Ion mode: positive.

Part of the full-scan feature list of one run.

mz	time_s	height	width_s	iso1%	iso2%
276.181	144	1.5e4	2	15	-
618.813	144	9.1e3	2	-	-
618.561	144	6.8e3	2	98	-
472.925	145	6.9e3	2	-	-
261.143	145	4.6e4	2	-	-
442.558	145	6.9e3	2	64	-
676.338	146	1.4e4	3	-	-
676.084	146	9.5e3	3	109	-
378.631	146	7.6e3	2	-	-
718.309	146	6.8e3	2	32	-
305.155	146	8.4e4	2	12	2
283.175	146	2.5e4	2	-	-
305.158	147	7.2e4	3	14	2
155.154	147	1.1e4	2	-	-
139.018	147	9.4e3	121	-	-
255.942	149	1.2e4	3	-	-
301.120	149	6.4e3	3	-	-
458.553	149	8.8e3	2	61	-
477.559	149	7.2e3	2	72	-
384.771	149	1.2e4	2	42	-
760.883	150	1.5e4	3	85	-
174.022	150	8.7e3	2	-	-
779.853	150	6.9e3	3	73	-
520.243	150	2.1e4	3	74	-
268.660	150	1.3e4	3	-	-
269.126	151	2.8e4	2	-	-
344.182	151	1.0e4	2	-	-
188.070	151	8.7e3	2	-	-
298.045	151	6.9e4	1	14	-
241.981	151	3.8e4	2	-	-
88.953	151	2.8e4	1	-	-
198.941	151	2.0e4	1	-	-
188.919	151	1.3e4	2	-	-
100.113	151	1.1e4	2	-	-
231.908	151	1.0e4	36	-	-
120.080	151	1.0e4	2	-	-
77.039	151	8.0e3	2	-	-
280.095	151	6.8e3	1	-	-
585.374	151	8.9e3	2	30	-
118.122	151	6.4e3	29	-	-
523.232	152	1.6e4	2	75	-
765.369	152	1.5e4	2	83	-
392.678	152	1.5e4	2	35	-
392.929	152	1.2e4	2	-	-
295.129	152	1.8e4	2	16	-
195.086	152	6.5e3	2	-	-
560.255	153	1.0e4	2	77	-
821.397	153	6.8e3	2	-	-
130.159	153	1.1e4	3	10	-
820.901	153	8.6e3	2	82	-
396.870	153	8.0e3	2	57	-
349.184	153	8.7e4	2	12	-
600.114	153	7.5e3	2	-	-
344.227	154	2.6e4	2	14	-
273.955	154	7.4e3	14	-	-
500.427	154	6.8e3	2	-	-
600.316	154	6.8e3	2	-	-
365.158	154	6.8e3	2	-	-
500.264	154	8.6e3	2	48	-
358.197	155	1.5e4	2	-	-
246.170	156	4.0e4	2	12	-
583.280	156	7.4e3	3	59	-
660.777	156	2.4e4	3	-	-
770.738	156	2.2e4	3	-	-
660.917	156	2.1e4	2	-	-
678.928	156	2.0e4	2	-	-
621.695	156	1.9e4	3	-	-
834.248	156	1.8e4	2	111	-
660.633	156	1.7e4	2	-	-
770.569	156	1.6e4	2	128	-
679.497	156	1.1e4	2	-	-
578.303	156	1.0e4	2	-	-
578.429	156	1.0e4	2	-	-
661.205	156	1.0e4	2	-	-
594.435	156	9.2e3	2	-	-
578.179	156	8.3e3	2	53	-
594.187	156	7.8e3	3	69	-
660.485	156	7.4e3	2	27	-
594.565	156	7.3e3	2	-	-
770.400	156	6.9e3	2	63	-
827.924	156	7.5e4	2	139	-
828.421	156	7.3e4	2	-	-
710.363	156	6.9e4	2	-	-
621.449	156	4.1e4	2	-	-
621.321	156	4.0e4	2	-	-
709.650	156	3.6e4	2	41	-
710.507	156	3.5e4	2	-	-
621.573	156	3.1e4	2	-	-
621.197	156	3.0e4	2	61	-
679.067	156	2.8e4	2	-	-
827.753	156	2.7e4	2	83	-
993.498	156	2.6e4	2	11	-
993.704	156	2.3e4	2	-	-
679.209	156	2.3e4	3	-	-
792.077	156	2.3e4	2	-	-
834.415	156	2.1e4	2	76	-
770.731	156	1.9e4	3	71	-
679.355	156	1.8e4	2	-	-
993.907	156	1.7e4	2	-	-
791.910	156	1.7e4	2	122	-
